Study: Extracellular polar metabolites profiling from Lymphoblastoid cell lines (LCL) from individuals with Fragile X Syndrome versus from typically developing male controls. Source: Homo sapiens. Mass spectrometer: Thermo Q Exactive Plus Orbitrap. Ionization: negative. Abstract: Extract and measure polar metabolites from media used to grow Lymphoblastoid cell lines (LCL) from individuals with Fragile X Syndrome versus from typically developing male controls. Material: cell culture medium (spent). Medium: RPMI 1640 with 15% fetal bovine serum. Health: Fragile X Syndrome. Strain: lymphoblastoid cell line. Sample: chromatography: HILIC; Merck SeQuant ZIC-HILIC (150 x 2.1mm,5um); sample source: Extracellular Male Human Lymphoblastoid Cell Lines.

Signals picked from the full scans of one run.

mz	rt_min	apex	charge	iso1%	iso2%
139.061	3.82	6.5e4	-	-	-
217.084	3.82	6.1e4	-	-	-
151.070	3.82	6.1e4	-	-	-
137.054	3.82	6.1e4	-	-	-
131.060	3.82	5.8e4	-	-	-
126.055	3.82	5.7e4	-	-	-
265.121	3.82	5.7e4	-	-	-
103.029	3.82	5.6e4	-	-	-
164.057	3.82	5.2e4	-	-	-
123.038	3.82	5.2e4	-	-	-
129.045	3.82	4.9e4	-	-	-
186.066	3.82	4.8e4	-	-	-
163.050	3.82	4.8e4	-	-	-
117.020	3.84	2.7e5	-	-	-
135.066	3.84	2.0e5	-	-	-
345.126	3.84	1.9e5	1	17	-
212.002	3.84	1.1e5	-	-	-
84.019	3.84	8.6e4	-	-	-
119.035	3.84	8.5e4	-	-	-
176.065	3.84	6.8e4	-	-	-
214.109	3.84	6.4e4	-	-	-
109.003	3.84	6.2e4	-	-	-
188.082	3.84	6.2e4	-	-	-
152.082	3.84	5.7e4	-	-	-
215.057	3.84	5.6e4	-	-	-
180.041	3.84	5.2e4	-	-	-
76.987	3.84	5.1e4	-	-	-
216.052	3.84	5.0e4	-	-	-
112.014	3.84	5.0e4	-	-	-
72.992	3.84	5.0e4	-	-	-
174.086	3.84	4.8e4	-	-	-
140.034	3.84	4.7e4	-	-	-
182.056	3.84	4.7e4	-	-	-
344.130	3.85	5.5e4	-	-	-
138.055	3.87	1.3e5	-	-	-
213.051	3.87	1.1e5	-	-	-
124.059	3.87	5.2e4	-	-	-
215.105	3.87	4.7e4	-	-	-
166.050	3.89	3.0e5	-	-	-
281.089	3.89	7.6e4	-	-	-
136.039	3.92	6.5e4	-	-	-
255.089	3.94	2.2e5	-	-	-
205.069	3.94	9.4e4	-	-	-
176.093	3.94	6.2e4	-	-	-
102.055	3.94	4.8e4	-	-	-
164.034	3.96	5.2e4	-	-	-
85.003	3.96	5.0e4	-	-	-
123.044	3.96	4.8e4	-	-	-
242.013	3.99	2.4e5	1	11	-
179.034	3.99	2.2e5	-	-	-
84.019	3.99	1.1e5	-	-	-
107.049	3.99	8.2e4	-	-	-
164.057	3.99	7.1e4	-	-	-
168.040	3.99	6.5e4	-	-	-
112.003	3.99	6.5e4	-	-	-
109.003	3.99	6.3e4	-	-	-
181.994	3.99	6.2e4	-	-	-
134.912	3.99	5.8e4	-	-	-
127.014	3.99	5.6e4	-	-	-
107.060	3.99	5.0e4	-	-	-
149.071	3.99	4.9e4	-	-	-
141.020	3.99	4.8e4	-	-	-
93.027	3.99	4.6e4	-	-	-
252.088	4.01	6.4e4	-	-	-
219.175	4.01	5.4e4	-	-	-
186.040	4.04	1.2e5	-	-	-
184.960	4.04	7.5e4	-	-	-
211.061	4.06	1.3e5	-	-	-
142.050	4.06	6.6e4	-	-	-
214.109	4.06	5.7e4	-	-	-
153.066	4.06	4.8e4	-	-	-
218.068	4.08	1.0e5	-	-	-
80.010	4.08	6.7e4	-	-	-
124.058	4.08	4.8e4	-	-	-
72.008	4.08	4.7e4	-	-	-
146.046	4.11	9.7e4	-	-	-
146.024	4.11	5.3e4	-	-	-
158.126	4.13	5.2e4	-	-	-
227.997	4.16	2.4e5	1	6	-
201.089	4.16	1.6e5	-	-	-
157.076	4.16	1.4e5	-	-	-
106.043	4.16	9.2e4	-	-	-
112.003	4.16	7.8e4	-	-	-
92.928	4.16	5.7e4	-	-	-
180.041	4.16	5.4e4	-	-	-
145.059	4.16	4.8e4	-	-	-
126.018	4.18	8.3e4	-	-	-
93.044	4.18	7.9e4	-	-	-
123.066	4.18	7.7e4	-	-	-
189.089	4.18	7.5e4	-	-	-
155.045	4.18	7.0e4	-	-	-
168.040	4.18	7.0e4	-	-	-
192.077	4.18	6.8e4	-	-	-
76.987	4.18	6.1e4	-	-	-
164.065	4.18	6.0e4	-	-	-
137.054	4.18	5.7e4	-	-	-
163.070	4.18	5.0e4	-	-	-
217.084	4.18	4.7e4	-	-	-
181.017	4.20	6.6e4	-	-	-
96.976	4.20	5.3e4	-	-	-
84.044	4.20	4.7e4	-	-	-
433.017	4.23	1.3e5	-	-	-
99.924	4.23	7.5e4	-	-	-
118.926	4.23	7.3e4	-	-	-
103.998	4.23	7.0e4	-	-	-
320.101	4.23	6.2e4	-	-	-
307.131	4.23	5.8e4	-	-	-
333.092	4.25	1.4e5	-	-	-
389.091	4.25	9.3e4	1	20	-
158.081	4.25	7.6e4	-	-	-
102.055	4.25	5.8e4	-	-	-
116.070	4.25	5.5e4	-	-	-
249.063	4.26	3.2e5	-	-	-
115.002	4.28	8.0e4	-	-	-
92.049	4.28	6.4e4	-	-	-
277.018	4.30	1.9e5	-	-	-
149.054	4.30	1.3e5	-	-	-
104.016	4.30	1.2e5	-	-	-
215.068	4.30	8.8e4	-	-	-
121.003	4.30	8.3e4	-	-	-
125.071	4.30	7.2e4	-	-	-
199.098	4.30	6.7e4	-	-	-
255.114	4.30	6.4e4	-	-	-
176.093	4.30	6.3e4	-	-	-
138.019	4.30	6.1e4	-	-	-
175.025	4.30	6.1e4	-	-	-
120.032	4.30	5.7e4	-	-	-
201.041	4.30	5.5e4	-	-	-
291.098	4.30	5.2e4	-	-	-
250.066	4.30	5.1e4	-	-	-
221.067	4.30	4.7e4	-	-	-
203.057	4.32	1.4e5	-	-	-
217.073	4.32	9.3e4	-	-	-
100.998	4.32	9.1e4	-	-	-
106.043	4.32	8.6e4	-	-	-
146.046	4.32	8.4e4	-	-	-
195.067	4.32	7.2e4	-	-	-
131.060	4.32	7.0e4	-	-	-
207.088	4.32	6.0e4	-	-	-
110.999	4.32	5.9e4	-	-	-
176.065	4.32	5.5e4	-	-	-
123.044	4.32	5.4e4	-	-	-
117.033	4.35	3.7e5	-	-	-
180.077	4.35	1.2e5	-	-	-
463.085	4.35	9.5e4	-	-	-
214.109	4.35	8.0e4	-	-	-
186.066	4.35	6.6e4	-	-	-
244.120	4.35	6.3e4	-	-	-
234.099	4.35	5.8e4	-	-	-
231.006	4.35	5.5e4	-	-	-
404.165	4.35	4.8e4	-	-	-
192.048	4.37	8.6e4	-	-	-
195.032	4.40	9.1e4	-	-	-
213.185	4.40	6.7e4	-	-	-
351.076	4.40	6.2e4	-	-	-
217.108	4.42	2.0e5	-	-	-
387.032	4.42	5.4e4	-	-	-
344.025	4.42	9.3e4	-	-	-
137.071	4.44	3.5e5	-	-	-
94.003	4.44	3.0e5	-	-	-
84.019	4.44	1.0e5	-	-	-
227.068	4.44	8.8e4	-	-	-
221.104	4.44	7.6e4	-	-	-
126.030	4.44	5.8e4	-	-	-
224.057	4.44	5.2e4	-	-	-
210.078	4.47	4.3e5	-	-	-
161.046	4.47	4.1e5	-	-	-
116.024	4.47	4.0e5	-	-	-
200.093	4.47	4.0e5	-	-	-
117.020	4.47	3.9e5	-	-	-
76.003	4.47	3.7e5	-	-	-
150.030	4.47	3.5e5	-	-	-
164.046	4.47	3.4e5	-	-	-
212.094	4.47	3.3e5	-	-	-
196.062	4.47	3.3e5	-	-	-
135.030	4.47	3.3e5	-	-	-
201.077	4.47	3.2e5	-	-	-
156.056	4.47	3.1e5	-	-	-
203.093	4.47	2.8e5	-	-	-
159.030	4.47	2.8e5	-	-	-
164.082	4.47	2.7e5	-	-	-
155.035	4.47	2.6e5	-	-	-
146.054	4.47	2.6e5	-	-	-
169.051	4.47	2.5e5	-	-	-
211.073	4.47	2.5e5	-	-	-
135.066	4.47	2.5e5	-	-	-
147.030	4.47	2.4e5	-	-	-
200.057	4.47	2.4e5	-	-	-
191.093	4.47	2.3e5	-	-	-
176.046	4.47	2.2e5	-	-	-
115.014	4.47	2.2e5	-	-	-
230.104	4.47	2.1e5	-	-	-
158.035	4.47	2.1e5	-	-	-
188.093	4.47	2.1e5	-	-	-
252.100	4.47	1.8e5	-	-	-
177.041	4.47	1.8e5	-	-	-
205.073	4.47	1.7e5	-	-	-
176.057	4.47	1.7e5	-	-	-
148.062	4.47	1.6e5	-	-	-
232.084	4.47	1.6e5	-	-	-
